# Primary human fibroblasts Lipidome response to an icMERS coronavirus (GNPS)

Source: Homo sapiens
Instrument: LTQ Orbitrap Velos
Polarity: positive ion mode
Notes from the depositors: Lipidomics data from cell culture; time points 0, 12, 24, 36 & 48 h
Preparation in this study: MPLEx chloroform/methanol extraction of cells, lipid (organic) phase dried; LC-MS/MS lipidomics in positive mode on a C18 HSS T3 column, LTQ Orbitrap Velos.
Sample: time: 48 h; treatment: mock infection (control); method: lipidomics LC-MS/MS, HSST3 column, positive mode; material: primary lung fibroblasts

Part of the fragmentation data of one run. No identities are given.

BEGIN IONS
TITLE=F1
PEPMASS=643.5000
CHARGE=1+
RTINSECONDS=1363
140.1068 48
223.1297 4
291.1923 12
377.2526 21
378.2606 16
402.2614 4
403.3169 5
417.3199 6
430.2914 8
445.3154 100
475.3132 12
489.3779 23
490.3850 7
501.3776 7
529.4460 7
531.3754 14
557.4406 31
643.4993 16
END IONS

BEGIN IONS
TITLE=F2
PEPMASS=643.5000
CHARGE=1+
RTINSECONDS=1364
378.3208 22
445.3851 13
475.3578 19
488.4598 5
489.4539 4
490.4600 37
501.4360 8
513.5021 2
516.4824 5
529.7980 2
531.4234 100
532.2794 2
556.8117 6
557.5347 88
570.4977 2
587.5193 23
613.5589 30
625.5869 8
END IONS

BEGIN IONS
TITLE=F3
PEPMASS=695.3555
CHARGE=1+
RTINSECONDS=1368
184.0837 13
307.3013 13
309.2956 9
369.2378 16
580.7980 10
583.5035 10
597.6014 8
621.5431 8
631.4627 7
634.8204 8
635.5939 11
636.6218 9
639.3995 77
662.5714 9
676.5133 18
677.5808 100
678.5247 58
687.1314 15
END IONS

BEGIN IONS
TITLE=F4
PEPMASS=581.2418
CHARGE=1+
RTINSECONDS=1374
133.1012 1
147.1168 13
161.1323 1
189.1637 3
227.0465 2
239.0467 12
283.1094 2
295.1092 5
337.0235 56
338.0270 5
393.0857 72
394.0894 8
413.0552 2
469.1175 32
470.1210 5
525.1801 100
526.1838 20
581.2421 90
END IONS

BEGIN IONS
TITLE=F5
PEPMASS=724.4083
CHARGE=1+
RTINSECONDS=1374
184.0893 11
445.2856 15
625.6848 12
626.7670 20
637.4075 11
638.4696 21
647.5957 23
663.9751 14
666.5977 18
674.5956 30
675.5510 89
689.4460 18
690.6096 100
692.6044 34
705.6144 18
706.6572 94
707.7428 56
715.6163 16
END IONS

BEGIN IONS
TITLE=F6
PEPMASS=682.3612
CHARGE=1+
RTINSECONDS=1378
147.1166 4
184.0728 1
189.1636 1
239.0460 3
295.1087 2
337.0229 19
393.0851 31
469.1162 10
525.1796 55
581.2415 100
637.3040 7
END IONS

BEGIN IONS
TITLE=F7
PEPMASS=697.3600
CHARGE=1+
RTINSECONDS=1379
133.0859 5
171.8271 4
184.0732 9
226.0120 4
290.1965 4
376.2581 7
421.7608 6
429.0879 5
509.1236 5
525.1733 30
526.1657 5
581.2410 100
582.2568 7
631.9627 6
637.3035 34
659.2844 28
669.6548 6
690.4952 4
END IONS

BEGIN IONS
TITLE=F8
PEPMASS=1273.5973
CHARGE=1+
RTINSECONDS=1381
393.1447 1
469.3417 2
525.2526 14
581.3503 36
582.1256 1
637.3928 100
638.3173 2
END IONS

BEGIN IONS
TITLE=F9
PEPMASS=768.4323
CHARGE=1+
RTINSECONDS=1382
184.0912 34
283.3455 17
485.3976 37
580.6974 12
627.6890 46
650.5026 29
659.3607 20
660.4904 14
668.5681 16
670.6031 13
705.4335 19
709.8876 29
710.6742 12
733.5614 39
736.7130 14
737.5354 12
750.5049 44
751.5852 100
END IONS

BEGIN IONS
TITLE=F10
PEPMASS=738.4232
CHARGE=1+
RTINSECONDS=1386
283.2126 32
284.2971 32
307.3795 30
608.3442 8
625.5327 10
637.3864 76
638.6438 10
664.1614 14
678.7537 12
681.3199 14
682.3341 29
689.6896 17
697.0194 10
703.6294 8
706.6144 17
719.7650 12
720.4895 67
721.5828 100
END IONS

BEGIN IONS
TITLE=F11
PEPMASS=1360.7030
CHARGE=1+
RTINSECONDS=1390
319.0268 100
724.4674 43
772.7288 72
816.6721 69
861.4263 69
922.5719 45
928.9849 62
973.6383 76
984.9586 33
1233.8905 49
1251.2313 55
1323.0819 69
1344.1014 38
END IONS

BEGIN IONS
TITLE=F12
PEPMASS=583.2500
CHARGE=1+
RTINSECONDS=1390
147.1166 14
148.1198 8
239.0463 12
240.0496 8
296.1120 4
337.0231 55
338.0264 42
339.0277 14
393.0853 45
394.0887 60
395.0909 21
469.1168 11
470.1205 29
471.1229 13
525.1799 13
526.1830 100
527.1855 49
583.2480 56
END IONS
